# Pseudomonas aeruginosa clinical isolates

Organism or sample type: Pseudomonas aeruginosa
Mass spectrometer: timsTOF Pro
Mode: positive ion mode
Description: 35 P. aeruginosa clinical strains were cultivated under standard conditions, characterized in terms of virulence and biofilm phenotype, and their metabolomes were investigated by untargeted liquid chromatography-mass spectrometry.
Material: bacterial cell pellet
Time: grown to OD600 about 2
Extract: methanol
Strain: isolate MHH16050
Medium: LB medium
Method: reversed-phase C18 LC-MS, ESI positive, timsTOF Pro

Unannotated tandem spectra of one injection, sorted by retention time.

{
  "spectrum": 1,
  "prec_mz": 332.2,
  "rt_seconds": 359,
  "mass": [69.7, 70.7, 72.7, 74.7, 84.6, 84.6, 86.6, 87.6, 120.3, 185.0, 218.9],
  "rel": [10, 9, 36, 5, 5, 5, 100, 4, 8, 34, 4]
}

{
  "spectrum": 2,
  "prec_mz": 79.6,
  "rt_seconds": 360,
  "mass": [63.7, 64.7, 79.6],
  "rel": [13, 100, 24]
}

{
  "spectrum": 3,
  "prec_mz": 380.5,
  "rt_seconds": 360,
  "mass": [70.7, 72.7, 83.6, 84.6, 84.6, 86.6, 88.5, 93.5, 95.5, 110.4, 111.4, 120.3, 129.3, 156.1, 175.0, 196.9, 234.9, 380.5],
  "rel": [40, 6, 11, 32, 15, 43, 6, 7, 6, 100, 8, 10, 20, 84, 6, 7, 6, 11]
}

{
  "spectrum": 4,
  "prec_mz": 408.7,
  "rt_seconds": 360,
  "mass": [70.7, 91.5, 136.2, 232.9, 244.9, 245.9, 260.9],
  "rel": [49, 5, 29, 11, 100, 11, 4]
}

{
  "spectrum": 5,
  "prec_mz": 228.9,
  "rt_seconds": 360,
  "mass": [69.7, 70.7, 86.6, 87.6, 116.3, 141.2],
  "rel": [14, 28, 100, 5, 93, 6]
}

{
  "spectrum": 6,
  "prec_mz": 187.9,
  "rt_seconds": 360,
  "mass": [90.5, 91.5, 92.5, 105.4, 115.3, 116.3, 117.3, 118.3, 142.2, 143.2, 144.2, 146.1, 147.1, 169.0, 170.0, 171.0, 187.9, 187.9],
  "rel": [22, 44, 7, 10, 55, 11, 41, 94, 40, 38, 33, 100, 8, 10, 16, 14, 8, 14]
}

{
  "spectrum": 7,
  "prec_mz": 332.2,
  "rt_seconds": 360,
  "mass": [55.8, 69.7, 70.7, 72.7, 84.6, 84.6, 86.6, 120.3, 129.3, 185.0, 186.0, 199.0, 218.9],
  "rel": [4, 11, 9, 32, 5, 4, 100, 10, 4, 31, 4, 5, 6]
}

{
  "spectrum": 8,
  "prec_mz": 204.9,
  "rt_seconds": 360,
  "mass": [90.5, 91.5, 115.3, 117.3, 118.3, 130.2, 132.2, 142.2, 143.2, 144.2, 146.1, 147.1, 159.1, 170.0, 187.9],
  "rel": [5, 30, 30, 24, 42, 13, 12, 12, 17, 28, 100, 7, 15, 6, 41]
}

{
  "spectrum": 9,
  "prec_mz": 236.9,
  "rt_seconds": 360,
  "mass": [56.8, 70.7, 72.7, 73.7, 77.6, 84.6, 86.6, 103.4, 110.4, 116.3, 120.3, 121.3, 129.3, 166.0, 167.0],
  "rel": [4, 39, 11, 5, 7, 18, 17, 14, 7, 5, 100, 5, 16, 39, 6]
}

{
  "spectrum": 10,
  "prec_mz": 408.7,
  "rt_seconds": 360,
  "mass": [70.7, 91.5, 136.2, 232.9, 244.9, 245.9, 260.9],
  "rel": [51, 7, 28, 10, 100, 12, 5]
}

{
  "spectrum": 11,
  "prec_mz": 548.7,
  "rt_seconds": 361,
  "mass": [70.7, 72.7, 84.6, 102.4, 180.9, 202.9, 203.9, 244.8],
  "rel": [39, 25, 12, 10, 4, 100, 7, 18]
}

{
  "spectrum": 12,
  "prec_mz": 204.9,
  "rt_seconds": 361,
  "mass": [91.5, 115.3, 117.3, 118.3, 130.2, 132.2, 142.2, 143.2, 144.2, 146.1, 147.1, 159.1, 170.0, 187.9],
  "rel": [21, 22, 21, 32, 13, 15, 11, 16, 28, 100, 7, 12, 9, 38]
}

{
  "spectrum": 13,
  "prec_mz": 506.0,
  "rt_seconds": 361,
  "mass": [70.7, 84.6, 130.2, 136.2, 147.1, 232.9, 243.9, 244.9, 260.9],
  "rel": [85, 6, 9, 16, 15, 12, 100, 11, 5]
}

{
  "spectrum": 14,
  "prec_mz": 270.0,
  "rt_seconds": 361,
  "mass": [70.7, 73.7, 84.6, 85.6, 86.6, 98.5, 112.4, 120.3, 129.3, 138.2, 156.1, 183.0, 210.9, 211.9, 252.9, 270.0],
  "rel": [17, 4, 14, 9, 11, 20, 5, 5, 7, 7, 5, 26, 100, 9, 8, 32]
}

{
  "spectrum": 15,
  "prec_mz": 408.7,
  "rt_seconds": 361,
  "mass": [70.7, 91.5, 119.3, 136.2, 232.9, 244.9, 245.9],
  "rel": [100, 16, 9, 40, 8, 90, 11]
}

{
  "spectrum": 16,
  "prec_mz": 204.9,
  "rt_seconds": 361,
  "mass": [91.5, 115.3, 116.3, 117.3, 118.3, 130.2, 132.2, 142.2, 143.2, 144.2, 146.1, 147.1, 159.1, 170.0, 187.9, 188.9],
  "rel": [21, 28, 4, 24, 35, 12, 12, 12, 13, 25, 100, 9, 13, 9, 40, 5]
}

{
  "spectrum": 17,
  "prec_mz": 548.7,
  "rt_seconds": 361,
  "mass": [70.7, 72.7, 84.6, 102.4, 202.9, 203.9, 244.8],
  "rel": [36, 21, 7, 8, 100, 7, 20]
}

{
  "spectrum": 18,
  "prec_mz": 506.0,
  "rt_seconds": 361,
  "mass": [70.7, 130.2, 136.2, 147.1, 226.9, 232.9, 243.9, 244.9, 260.9],
  "rel": [76, 10, 11, 17, 5, 11, 100, 10, 7]
}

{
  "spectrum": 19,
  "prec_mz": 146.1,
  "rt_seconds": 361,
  "mass": [63.7, 65.7, 66.7, 89.5, 90.5, 91.5, 104.4, 116.3, 117.3, 118.3, 119.3, 144.1, 146.1],
  "rel": [5, 14, 4, 14, 12, 35, 6, 7, 30, 100, 9, 7, 20]
}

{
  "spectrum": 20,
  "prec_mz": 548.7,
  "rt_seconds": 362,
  "mass": [70.7, 72.7, 102.4, 202.9, 203.9, 244.8],
  "rel": [18, 13, 5, 100, 9, 16]
}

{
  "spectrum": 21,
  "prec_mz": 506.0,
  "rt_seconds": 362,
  "mass": [70.7, 130.2, 136.2, 147.1, 232.9, 243.9, 244.9, 260.9, 407.7],
  "rel": [74, 9, 7, 19, 11, 100, 11, 6, 5]
}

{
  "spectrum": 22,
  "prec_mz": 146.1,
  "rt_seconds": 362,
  "mass": [65.7, 89.5, 90.5, 91.5, 104.4, 116.3, 117.3, 118.3, 119.3, 128.2, 146.1],
  "rel": [13, 8, 7, 32, 4, 7, 12, 100, 5, 9, 10]
}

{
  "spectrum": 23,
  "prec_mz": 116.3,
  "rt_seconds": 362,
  "mass": [64.7, 65.7, 70.7, 80.5, 89.5, 90.5, 91.5, 116.3, 116.3, 116.3],
  "rel": [9, 8, 100, 5, 34, 26, 6, 17, 12, 7]
}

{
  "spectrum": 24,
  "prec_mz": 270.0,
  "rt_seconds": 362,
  "mass": [55.8, 70.7, 84.6, 85.6, 86.6, 98.5, 138.2, 141.2, 183.0, 210.9, 211.9, 252.9, 270.0],
  "rel": [5, 14, 5, 8, 14, 14, 7, 4, 29, 100, 13, 5, 24]
}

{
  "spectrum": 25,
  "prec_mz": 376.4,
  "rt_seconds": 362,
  "mass": [56.8, 69.7, 70.7, 84.6, 86.6, 88.5, 102.4, 132.3, 139.2, 155.1, 180.9, 198.9, 200.9, 211.9, 216.9, 226.8, 244.8, 246.9],
  "rel": [6, 9, 12, 90, 100, 9, 32, 58, 7, 6, 28, 30, 19, 7, 16, 16, 7, 17]
}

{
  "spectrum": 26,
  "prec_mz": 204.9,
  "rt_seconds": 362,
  "mass": [91.5, 115.3, 117.3, 118.3, 130.2, 132.2, 142.2, 143.2, 144.2, 146.1, 147.1, 159.1, 170.0, 187.9, 188.9],
  "rel": [22, 25, 20, 31, 11, 13, 10, 13, 26, 100, 9, 13, 9, 44, 4]
}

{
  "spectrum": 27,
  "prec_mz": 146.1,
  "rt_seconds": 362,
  "mass": [63.7, 65.7, 84.6, 89.5, 90.5, 91.5, 117.3, 118.3, 119.3, 146.1],
  "rel": [7, 21, 7, 10, 8, 61, 38, 100, 5, 18]
}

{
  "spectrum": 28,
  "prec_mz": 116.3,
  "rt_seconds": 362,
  "mass": [62.7, 68.7, 70.7, 85.1, 89.5, 90.5, 116.3],
  "rel": [17, 9, 100, 16, 57, 21, 29]
}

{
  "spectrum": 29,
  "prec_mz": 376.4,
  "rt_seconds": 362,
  "mass": [56.8, 69.7, 70.7, 70.7, 84.6, 86.6, 88.5, 102.4, 132.3, 155.1, 180.9, 198.9, 200.9, 216.9, 226.8, 228.9, 244.8, 246.9],
  "rel": [10, 7, 11, 8, 73, 100, 11, 30, 50, 8, 24, 30, 12, 20, 12, 5, 9, 18]
}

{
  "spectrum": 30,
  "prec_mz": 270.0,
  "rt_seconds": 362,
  "mass": [55.8, 60.8, 70.7, 84.6, 85.6, 86.6, 98.5, 110.4, 138.2, 141.2, 183.0, 184.0, 210.9, 211.9, 252.9, 270.0],
  "rel": [4, 6, 17, 6, 12, 14, 26, 5, 4, 6, 31, 4, 100, 5, 7, 30]
}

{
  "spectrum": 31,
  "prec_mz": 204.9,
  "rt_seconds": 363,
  "mass": [91.5, 115.3, 117.3, 118.3, 130.2, 132.2, 142.2, 143.2, 144.2, 146.1, 147.1, 159.1, 170.0, 187.9, 188.9],
  "rel": [20, 26, 20, 29, 12, 12, 10, 13, 25, 100, 9, 12, 9, 46, 6]
}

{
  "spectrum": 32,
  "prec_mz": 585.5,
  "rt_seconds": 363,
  "mass": [70.7, 84.6, 84.6, 129.2, 129.3, 130.3, 214.9, 239.9, 343.3, 351.3, 585.5],
  "rel": [23, 24, 52, 5, 100, 5, 22, 5, 5, 4, 56]
}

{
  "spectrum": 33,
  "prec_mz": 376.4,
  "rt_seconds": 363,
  "mass": [56.8, 69.7, 70.7, 70.7, 84.6, 86.6, 87.6, 88.5, 102.4, 132.3, 180.9, 183.0, 198.9, 200.9, 216.9, 226.8, 244.8, 246.9],
  "rel": [7, 7, 5, 4, 60, 100, 7, 11, 28, 53, 22, 5, 29, 15, 18, 16, 6, 23]
}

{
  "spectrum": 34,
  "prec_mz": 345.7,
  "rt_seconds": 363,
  "mass": [56.8, 69.7, 70.7, 70.7, 72.7, 74.7, 84.6, 84.6, 86.6, 102.4, 116.3, 129.3, 130.3, 147.2, 173.0, 183.0, 200.9, 261.9],
  "rel": [17, 10, 7, 31, 46, 18, 10, 35, 100, 8, 10, 12, 8, 8, 17, 7, 8, 6]
}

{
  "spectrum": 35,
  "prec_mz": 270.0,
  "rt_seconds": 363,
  "mass": [70.7, 84.6, 85.6, 86.6, 98.5, 138.2, 156.1, 183.0, 209.9, 210.9, 211.9, 252.9, 270.0],
  "rel": [17, 6, 6, 14, 29, 5, 5, 27, 5, 100, 14, 7, 30]
}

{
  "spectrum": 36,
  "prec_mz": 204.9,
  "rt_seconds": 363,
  "mass": [91.5, 115.3, 117.3, 118.3, 130.2, 132.2, 142.2, 143.2, 144.2, 146.1, 147.1, 159.1, 170.0, 187.9, 188.9],
  "rel": [18, 26, 21, 28, 12, 12, 11, 14, 26, 100, 8, 15, 9, 46, 5]
}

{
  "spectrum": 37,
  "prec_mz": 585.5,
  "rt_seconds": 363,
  "mass": [70.7, 84.6, 84.6, 129.3, 130.3, 214.9, 585.5],
  "rel": [23, 22, 43, 100, 7, 17, 34]
}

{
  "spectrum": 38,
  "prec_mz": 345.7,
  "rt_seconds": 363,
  "mass": [55.8, 56.8, 69.7, 70.7, 72.7, 74.7, 84.6, 84.6, 86.6, 87.6, 102.4, 116.3, 129.3, 130.3, 147.2, 173.0, 183.0, 200.9],
  "rel": [9, 14, 12, 26, 53, 14, 15, 38, 100, 7, 14, 6, 18, 21, 10, 14, 14, 16]
}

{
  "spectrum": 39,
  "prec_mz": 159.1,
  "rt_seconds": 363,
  "mass": [65.7, 73.6, 77.6, 89.5, 90.5, 102.4, 103.4, 105.4, 115.3, 116.3, 117.2, 117.3, 118.3, 130.2, 132.2, 140.1, 142.2, 159.1],
  "rel": [19, 11, 17, 24, 17, 12, 11, 15, 26, 12, 31, 60, 13, 92, 100, 10, 45, 74]
}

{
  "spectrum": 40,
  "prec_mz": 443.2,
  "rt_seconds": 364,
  "mass": [70.7, 72.7, 86.6, 133.2, 185.0, 212.9, 229.9, 230.9],
  "rel": [81, 11, 28, 6, 10, 9, 100, 9]
}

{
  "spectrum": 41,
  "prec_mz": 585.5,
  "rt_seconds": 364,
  "mass": [70.7, 84.6, 84.6, 129.2, 129.3, 130.3, 214.9, 239.9, 585.5],
  "rel": [12, 10, 24, 4, 100, 5, 24, 5, 35]
}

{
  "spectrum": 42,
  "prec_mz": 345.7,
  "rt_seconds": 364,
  "mass": [55.8, 56.8, 69.7, 70.7, 72.7, 74.7, 84.6, 84.6, 86.6, 102.4, 116.3, 129.3, 130.3, 147.2, 156.1, 173.0, 183.0, 200.9],
  "rel": [11, 11, 9, 18, 75, 14, 19, 30, 100, 15, 10, 15, 12, 10, 8, 15, 17, 15]
}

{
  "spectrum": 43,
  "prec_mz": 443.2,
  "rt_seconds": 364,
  "mass": [70.7, 72.7, 86.6, 133.2, 185.0, 212.9, 212.9, 229.9, 230.9],
  "rel": [81, 8, 27, 7, 13, 8, 5, 100, 11]
}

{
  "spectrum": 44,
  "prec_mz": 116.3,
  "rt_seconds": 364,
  "mass": [50.8, 60.9, 63.7, 70.7, 75.6, 80.6, 89.5, 90.5, 116.3],
  "rel": [17, 5, 39, 94, 13, 15, 100, 39, 10]
}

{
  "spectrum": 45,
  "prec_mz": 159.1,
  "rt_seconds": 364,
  "mass": [73.6, 77.6, 78.6, 89.5, 93.5, 105.4, 115.3, 116.3, 117.2, 117.3, 118.3, 130.2, 132.2, 133.2, 140.2, 141.1, 142.2, 159.1],
  "rel": [16, 16, 9, 21, 13, 11, 71, 9, 17, 57, 25, 65, 100, 24, 10, 9, 39, 68]
}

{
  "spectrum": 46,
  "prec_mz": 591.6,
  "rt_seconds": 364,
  "mass": [60.8, 70.7, 72.7, 74.7, 87.6, 115.3, 153.1, 157.1, 184.9, 187.0, 188.0, 197.9, 201.9, 258.9, 274.9, 284.9, 303.0, 384.5],
  "rel": [28, 48, 14, 9, 11, 41, 9, 29, 11, 100, 8, 7, 24, 7, 7, 56, 46, 22]
}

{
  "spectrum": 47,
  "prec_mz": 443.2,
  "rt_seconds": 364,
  "mass": [70.7, 72.7, 86.6, 133.2, 185.0, 212.9, 229.9, 230.9],
  "rel": [34, 4, 16, 4, 13, 6, 100, 8]
}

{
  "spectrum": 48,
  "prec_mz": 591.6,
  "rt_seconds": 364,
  "mass": [60.8, 70.7, 72.7, 74.7, 87.6, 115.3, 157.1, 174.0, 184.9, 187.0, 188.0, 201.9, 284.9, 285.9, 303.0, 304.0, 356.3, 384.5],
  "rel": [27, 37, 12, 13, 13, 39, 29, 10, 7, 100, 8, 28, 58, 8, 51, 9, 7, 26]
}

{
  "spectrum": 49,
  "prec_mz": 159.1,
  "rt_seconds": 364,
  "mass": [63.7, 73.6, 89.5, 90.5, 93.5, 103.4, 105.4, 107.3, 115.3, 117.2, 117.3, 118.3, 130.2, 132.2, 140.1, 142.2, 143.2, 159.1],
  "rel": [10, 13, 13, 15, 9, 20, 10, 7, 47, 11, 33, 15, 87, 100, 8, 70, 10, 59]
}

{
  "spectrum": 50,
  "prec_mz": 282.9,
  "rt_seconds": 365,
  "mass": [56.8, 70.7, 70.7, 72.7, 77.6, 84.6, 86.6, 88.5, 89.5, 91.5, 110.4, 115.3, 118.3, 120.3, 144.2, 146.1, 159.1, 187.9],
  "rel": [14, 22, 100, 26, 13, 60, 29, 13, 21, 40, 17, 16, 24, 73, 18, 64, 21, 65]
}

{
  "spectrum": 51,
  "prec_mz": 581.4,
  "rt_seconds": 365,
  "mass": [56.8, 70.7, 84.6, 84.6, 86.6, 88.5, 101.4, 126.3, 132.3, 171.0, 181.9, 183.0, 184.0, 210.9, 245.8, 262.8, 316.1, 446.2],
  "rel": [9, 100, 12, 10, 31, 11, 20, 13, 12, 10, 62, 73, 10, 41, 11, 32, 56, 10]
}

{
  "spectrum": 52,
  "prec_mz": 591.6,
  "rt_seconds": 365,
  "mass": [60.8, 70.7, 72.7, 74.7, 115.3, 157.1, 173.0, 174.0, 187.0, 188.0, 201.9, 258.9, 284.9, 285.9, 303.0, 304.0, 384.5, 402.7],
  "rel": [7, 13, 5, 5, 11, 7, 4, 5, 100, 7, 15, 6, 38, 5, 38, 5, 13, 6]
}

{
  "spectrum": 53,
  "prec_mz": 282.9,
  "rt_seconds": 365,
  "mass": [70.7, 70.7, 77.6, 84.6, 84.6, 86.6, 88.5, 91.5, 103.4, 110.4, 115.3, 118.3, 120.3, 130.2, 144.2, 146.1, 159.1, 187.9],
  "rel": [17, 61, 21, 17, 55, 81, 21, 66, 18, 25, 31, 23, 70, 28, 39, 100, 25, 74]
}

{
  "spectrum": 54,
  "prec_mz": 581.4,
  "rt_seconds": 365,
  "mass": [56.8, 70.7, 84.6, 86.6, 88.5, 101.4, 126.3, 171.0, 181.9, 183.0, 200.9, 210.9, 245.8, 262.8, 316.1, 317.1, 446.2, 474.5],
  "rel": [18, 100, 15, 29, 12, 13, 13, 25, 73, 79, 13, 63, 13, 30, 84, 10, 10, 11]
}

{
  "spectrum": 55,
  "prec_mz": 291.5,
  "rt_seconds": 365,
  "mass": [56.8, 60.8, 70.7, 72.7, 84.6, 84.6, 85.6, 86.6, 129.2, 129.3],
  "rel": [14, 7, 100, 22, 70, 41, 4, 7, 5, 39]
}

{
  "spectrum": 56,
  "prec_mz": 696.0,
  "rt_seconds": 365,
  "mass": [70.7, 72.7, 74.7, 84.6, 86.6, 88.5, 112.4, 129.3, 130.3, 147.2, 173.0, 187.0, 214.9, 261.9, 296.0, 377.4, 477.6, 696.0],
  "rel": [14, 28, 11, 31, 85, 8, 7, 21, 19, 13, 14, 6, 11, 24, 7, 20, 16, 100]
}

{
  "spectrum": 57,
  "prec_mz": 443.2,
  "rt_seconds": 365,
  "mass": [70.7, 86.6, 133.2, 185.0, 212.9, 212.9, 229.9, 230.9],
  "rel": [44, 18, 5, 18, 8, 6, 100, 12]
}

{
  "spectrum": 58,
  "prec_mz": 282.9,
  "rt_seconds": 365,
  "mass": [56.8, 70.7, 70.7, 72.7, 77.6, 84.6, 86.6, 88.5, 91.5, 110.4, 115.3, 117.3, 118.3, 120.3, 130.2, 144.2, 146.1, 187.9],
  "rel": [27, 25, 100, 15, 18, 61, 57, 14, 29, 29, 17, 12, 19, 81, 13, 17, 76, 51]
}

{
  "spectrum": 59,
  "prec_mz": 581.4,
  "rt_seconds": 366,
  "mass": [56.8, 70.7, 86.6, 88.5, 101.4, 126.3, 136.2, 171.0, 181.9, 183.0, 184.0, 200.9, 210.9, 245.8, 262.8, 316.1, 317.1, 446.2],
  "rel": [17, 100, 32, 20, 10, 13, 14, 19, 44, 87, 13, 14, 56, 11, 43, 55, 10, 16]
}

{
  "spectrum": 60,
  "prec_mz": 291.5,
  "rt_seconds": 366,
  "mass": [55.8, 56.8, 60.8, 70.7, 71.7, 72.7, 84.6, 84.6, 86.6, 129.3, 130.2],
  "rel": [6, 20, 5, 100, 5, 22, 71, 51, 4, 45, 6]
}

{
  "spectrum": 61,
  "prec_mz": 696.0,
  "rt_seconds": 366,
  "mass": [72.7, 74.7, 84.6, 86.6, 87.6, 88.5, 101.5, 102.4, 128.3, 129.3, 147.2, 173.0, 196.9, 261.9, 377.4, 477.6, 580.4, 696.0],
  "rel": [25, 7, 28, 52, 6, 7, 6, 6, 8, 15, 9, 14, 9, 14, 13, 10, 7, 100]
}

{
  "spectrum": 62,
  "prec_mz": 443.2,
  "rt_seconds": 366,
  "mass": [70.7, 72.7, 86.6, 133.2, 185.0, 212.9, 212.9, 229.9, 230.9],
  "rel": [46, 5, 20, 7, 21, 11, 7, 100, 19]
}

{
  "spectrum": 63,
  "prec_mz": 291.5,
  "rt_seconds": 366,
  "mass": [56.8, 60.8, 70.7, 72.7, 84.6, 84.6, 86.6, 110.4, 129.2, 129.3, 158.1],
  "rel": [21, 8, 100, 23, 65, 43, 7, 8, 4, 35, 4]
}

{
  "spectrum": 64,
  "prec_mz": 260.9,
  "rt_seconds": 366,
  "mass": [56.8, 69.7, 70.7, 84.6, 84.6, 85.6, 86.6, 91.5, 101.4, 110.4, 120.3, 129.3, 130.2, 132.3, 197.9, 243.9, 243.9],
  "rel": [21, 17, 23, 49, 7, 6, 100, 6, 4, 6, 4, 5, 14, 35, 9, 4, 4]
}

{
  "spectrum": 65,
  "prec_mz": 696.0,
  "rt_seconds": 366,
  "mass": [70.7, 72.7, 74.7, 84.6, 84.6, 86.6, 88.5, 101.5, 128.3, 129.3, 130.3, 147.2, 214.9, 261.9, 377.4, 477.6, 580.4, 696.0],
  "rel": [8, 43, 11, 9, 27, 57, 10, 7, 7, 16, 13, 10, 9, 14, 17, 13, 14, 100]
}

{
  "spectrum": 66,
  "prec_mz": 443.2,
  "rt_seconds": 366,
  "mass": [70.7, 72.7, 86.6, 133.2, 185.0, 212.9, 212.9, 229.9, 230.9],
  "rel": [47, 6, 19, 6, 20, 10, 7, 100, 17]
}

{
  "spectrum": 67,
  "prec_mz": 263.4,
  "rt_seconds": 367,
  "mass": [56.8, 69.7, 70.7, 81.6, 83.6, 84.6, 84.6, 86.6, 87.6, 93.5, 96.5, 98.5, 110.4, 111.4, 130.3],
  "rel": [13, 8, 100, 5, 8, 44, 13, 79, 5, 5, 13, 6, 75, 5, 7]
}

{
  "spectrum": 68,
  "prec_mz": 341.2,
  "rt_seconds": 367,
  "mass": [56.8, 70.7, 83.6, 84.6, 86.6, 93.5, 110.4, 111.4, 130.2, 147.1, 155.1, 185.9, 226.9, 243.9, 265.9, 287.9, 305.0, 323.1],
  "rel": [5, 100, 12, 20, 14, 6, 83, 7, 7, 10, 16, 5, 5, 5, 12, 6, 5, 10]
}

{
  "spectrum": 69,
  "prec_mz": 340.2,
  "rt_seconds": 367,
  "mass": [56.8, 70.7, 71.7, 83.6, 84.6, 84.6, 86.6, 93.5, 110.4, 111.4, 130.2, 147.1, 155.1, 185.9, 248.8, 265.9, 305.0],
  "rel": [4, 100, 4, 12, 12, 4, 25, 5, 74, 5, 6, 8, 20, 4, 5, 7, 5]
}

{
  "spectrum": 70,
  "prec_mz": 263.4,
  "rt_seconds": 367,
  "mass": [56.8, 68.7, 69.7, 70.7, 71.7, 83.6, 84.6, 84.6, 86.6, 87.6, 96.5, 98.5, 110.4, 130.3, 157.1],
  "rel": [15, 4, 5, 100, 4, 6, 61, 16, 75, 4, 7, 5, 71, 6, 4]
}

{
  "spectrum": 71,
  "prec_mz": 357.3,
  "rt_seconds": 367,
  "mass": [70.7, 72.7, 83.6, 84.6, 84.6, 86.6, 101.5, 131.3, 132.3, 180.0, 181.0, 182.0, 207.9, 208.9, 225.9, 228.9, 243.9, 339.2],
  "rel": [100, 6, 37, 70, 11, 73, 7, 23, 21, 25, 47, 7, 28, 44, 11, 18, 7, 21]
}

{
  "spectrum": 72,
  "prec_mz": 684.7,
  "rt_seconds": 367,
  "mass": [70.7, 83.6, 84.6, 101.5, 110.4, 130.2, 155.1, 228.9, 243.9, 265.9, 408.8, 437.1, 438.1, 684.7],
  "rel": [21, 5, 10, 4, 100, 4, 21, 5, 9, 12, 6, 30, 5, 39]
}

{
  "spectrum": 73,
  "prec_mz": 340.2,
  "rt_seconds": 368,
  "mass": [70.7, 71.7, 83.6, 84.6, 86.6, 93.5, 101.5, 110.4, 130.2, 147.1, 155.1, 185.9, 248.8, 265.9],
  "rel": [100, 5, 10, 11, 20, 5, 4, 69, 8, 10, 20, 4, 6, 11]
}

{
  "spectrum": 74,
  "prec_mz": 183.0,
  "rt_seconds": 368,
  "mass": [55.8, 56.8, 70.7, 71.6, 71.7, 72.7, 82.6, 84.6, 84.6, 95.5, 98.4, 111.4, 113.4, 119.3, 138.2, 155.1, 174.9, 183.0],
  "rel": [21, 10, 15, 16, 16, 20, 19, 100, 14, 18, 15, 11, 16, 21, 11, 14, 15, 15]
}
